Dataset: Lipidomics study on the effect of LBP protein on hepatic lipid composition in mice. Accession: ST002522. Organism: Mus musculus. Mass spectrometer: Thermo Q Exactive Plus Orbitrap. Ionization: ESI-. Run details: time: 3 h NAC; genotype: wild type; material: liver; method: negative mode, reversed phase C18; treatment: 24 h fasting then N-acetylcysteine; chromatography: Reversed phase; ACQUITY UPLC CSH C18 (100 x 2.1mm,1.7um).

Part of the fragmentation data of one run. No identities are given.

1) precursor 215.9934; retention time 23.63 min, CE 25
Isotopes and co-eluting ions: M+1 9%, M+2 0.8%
215.9931:100 157.8628:1 144.0081:2 125.8724:1

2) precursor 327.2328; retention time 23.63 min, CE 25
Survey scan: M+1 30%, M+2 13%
327.2307:100 301.2312:45 283.2442:64 228.8555:51 208.7949:50 176.1821:48 75.0076:56

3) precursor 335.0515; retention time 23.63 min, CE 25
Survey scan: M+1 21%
335.0513:87 301.2138:25 265.0466:100 227.4428:45 125.6421:20 96.6374:19 78.6777:27

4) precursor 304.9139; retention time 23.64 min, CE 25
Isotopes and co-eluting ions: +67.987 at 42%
304.9113:3 301.2276:5 257.7671:2 174.9553:100 146.9603:12 110.0459:2 91.1265:2

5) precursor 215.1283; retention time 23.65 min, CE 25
215.1274:1 215.0578:1 215.0481:1 215.0092:100 214.9599:1

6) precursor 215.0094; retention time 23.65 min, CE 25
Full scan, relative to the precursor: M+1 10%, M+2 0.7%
215.1271:1 215.0576:1 215.0483:1 215.0092:100 214.9599:1

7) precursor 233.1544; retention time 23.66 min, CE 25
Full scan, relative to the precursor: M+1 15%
233.1544:100 229.2409:4 192.1474:2 188.9415:6 164.9262:5 159.0656:11 135.9191:2 110.9471:3 100.9242:3 97.0648:5

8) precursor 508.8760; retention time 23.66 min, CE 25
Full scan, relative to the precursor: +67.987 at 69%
442.4440:7 304.9131:100 301.2304:8 174.9557:41 129.8764:7 92.8936:6

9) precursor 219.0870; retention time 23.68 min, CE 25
175.0751:40 175.0388:44 148.9663:26 146.9704:24 145.0498:100 142.8980:24 83.0491:70

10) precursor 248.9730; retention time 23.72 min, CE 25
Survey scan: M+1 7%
248.9729:100 180.9120:1 154.9727:1 112.9846:3

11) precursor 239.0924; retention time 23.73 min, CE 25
239.0921:100 195.1385:67 155.1033:34 102.9557:46

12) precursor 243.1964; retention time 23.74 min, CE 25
243.1985:21 225.1482:5 217.1140:3 175.1512:3 174.9553:100 146.9603:29 99.9707:3

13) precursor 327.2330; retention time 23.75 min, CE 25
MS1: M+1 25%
301.2307:81 283.2436:100 265.7861:64 110.9474:74 75.0074:84

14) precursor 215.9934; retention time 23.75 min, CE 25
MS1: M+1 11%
215.9932:100 157.8630:1 144.0078:2

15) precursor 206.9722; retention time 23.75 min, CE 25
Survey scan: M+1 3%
206.9723:58 163.0750:3 163.0039:4 162.9819:100 148.8682:3 118.9920:18 98.8721:3 93.0969:3

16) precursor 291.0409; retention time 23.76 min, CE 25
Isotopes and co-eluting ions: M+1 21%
291.0414:100 240.3166:9 119.7146:10 75.8959:11

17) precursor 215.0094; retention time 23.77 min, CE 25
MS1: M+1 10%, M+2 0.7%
215.1276:1 215.0583:1 215.0481:1 215.0092:100 214.9606:1

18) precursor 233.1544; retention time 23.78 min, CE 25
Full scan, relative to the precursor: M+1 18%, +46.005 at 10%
233.1541:100 164.9266:3 159.0648:9 144.9219:3 100.9245:2 97.0641:3

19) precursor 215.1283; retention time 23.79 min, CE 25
215.1278:1 215.0580:1 215.0478:1 215.0091:100 214.9600:1

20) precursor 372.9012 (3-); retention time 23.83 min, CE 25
304.9143:100 301.2206:18 231.5129:16 190.2430:14 174.9554:92 98.2745:17 86.3743:16 77.1889:15

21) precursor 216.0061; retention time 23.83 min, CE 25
172.0031:32 144.0076:100

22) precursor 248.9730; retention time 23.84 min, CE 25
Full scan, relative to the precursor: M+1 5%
248.9729:100 154.9728:1 112.9847:3

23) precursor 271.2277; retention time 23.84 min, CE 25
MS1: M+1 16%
271.2269:100 225.2230:4

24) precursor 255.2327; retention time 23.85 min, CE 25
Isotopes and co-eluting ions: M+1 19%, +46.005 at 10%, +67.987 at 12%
255.2321:100 200.1292:4

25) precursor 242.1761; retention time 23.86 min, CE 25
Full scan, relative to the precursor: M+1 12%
242.1757:100 174.9553:69 146.9605:23 135.1125:10 126.0133:9 107.0932:8 104.1029:8

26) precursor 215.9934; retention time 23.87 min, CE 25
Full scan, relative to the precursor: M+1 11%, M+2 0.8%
215.9930:100 144.0077:2

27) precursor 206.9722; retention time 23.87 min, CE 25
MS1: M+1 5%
206.9726:51 163.1122:5 163.0761:3 162.9820:100 121.0286:4 118.9919:13 83.0749:2

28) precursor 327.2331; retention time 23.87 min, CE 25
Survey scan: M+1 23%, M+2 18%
283.2440:100 230.2493:69 225.8834:43 75.0076:62

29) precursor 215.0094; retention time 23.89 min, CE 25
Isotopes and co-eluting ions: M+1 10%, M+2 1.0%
215.1278:1 215.0589:1 215.0480:1 215.0093:100 214.9700:1 214.9605:1

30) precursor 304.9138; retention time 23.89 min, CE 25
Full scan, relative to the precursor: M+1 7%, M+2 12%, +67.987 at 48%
304.9146:5 174.9554:100 146.9597:16 98.2743:3

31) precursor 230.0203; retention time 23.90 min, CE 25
230.0215:100 185.9469:9 144.9130:10 97.9301:9

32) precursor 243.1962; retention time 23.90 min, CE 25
243.1990:21 225.1478:4 181.1568:3 174.9552:100 146.9604:30 110.0233:3

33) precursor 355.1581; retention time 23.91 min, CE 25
355.1578:100 301.2317:22 228.2502:45 116.9279:40

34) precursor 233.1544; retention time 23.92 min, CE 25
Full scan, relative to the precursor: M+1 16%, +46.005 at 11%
233.1541:100 188.9414:9 164.9265:5 159.0645:11 117.9276:3 116.9197:4 115.9196:2 110.9464:3 100.9246:5 97.0645:4

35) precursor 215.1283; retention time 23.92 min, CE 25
215.1275:1 215.0585:1 215.0092:100 214.9703:1

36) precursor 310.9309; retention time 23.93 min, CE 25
301.2177:10 255.0757:5 227.0363:8 227.0117:8 174.9552:100 146.9604:12

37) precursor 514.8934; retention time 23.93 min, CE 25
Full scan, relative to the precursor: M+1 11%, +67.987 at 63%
310.8663:16 242.9430:61 174.9552:100 123.0032:12 91.1212:14

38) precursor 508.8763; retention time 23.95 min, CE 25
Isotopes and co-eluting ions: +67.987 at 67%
386.7111:8 304.9141:100 301.2274:9 211.2511:7 174.9556:35 110.9474:7 98.9066:8 87.0793:7

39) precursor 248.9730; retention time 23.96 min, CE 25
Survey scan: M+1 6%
248.9729:100 180.9120:1 154.9730:1 112.9846:3

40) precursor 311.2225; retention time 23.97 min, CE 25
311.2208:40 293.2104:12 240.2776:5 174.9553:100 146.9602:10 110.9439:5

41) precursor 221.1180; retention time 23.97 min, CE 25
221.1177:100 183.0628:25 177.0914:32 177.0339:45 152.0467:88

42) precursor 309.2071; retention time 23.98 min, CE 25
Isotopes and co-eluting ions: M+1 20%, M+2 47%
309.2089:100 297.3416:29 291.1953:82 181.9337:31 110.9432:28

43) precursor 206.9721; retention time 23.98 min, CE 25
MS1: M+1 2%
206.9724:52 163.0751:4 162.9819:100 144.8962:3 136.1228:2 122.9765:2 121.0286:3 118.9921:14

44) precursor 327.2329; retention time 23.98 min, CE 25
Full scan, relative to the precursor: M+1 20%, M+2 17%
283.2426:100 230.2371:39 163.0246:35 110.9408:36 75.0078:39

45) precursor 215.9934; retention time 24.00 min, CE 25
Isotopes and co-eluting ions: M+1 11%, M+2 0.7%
215.9930:100 157.8620:1 144.0082:2
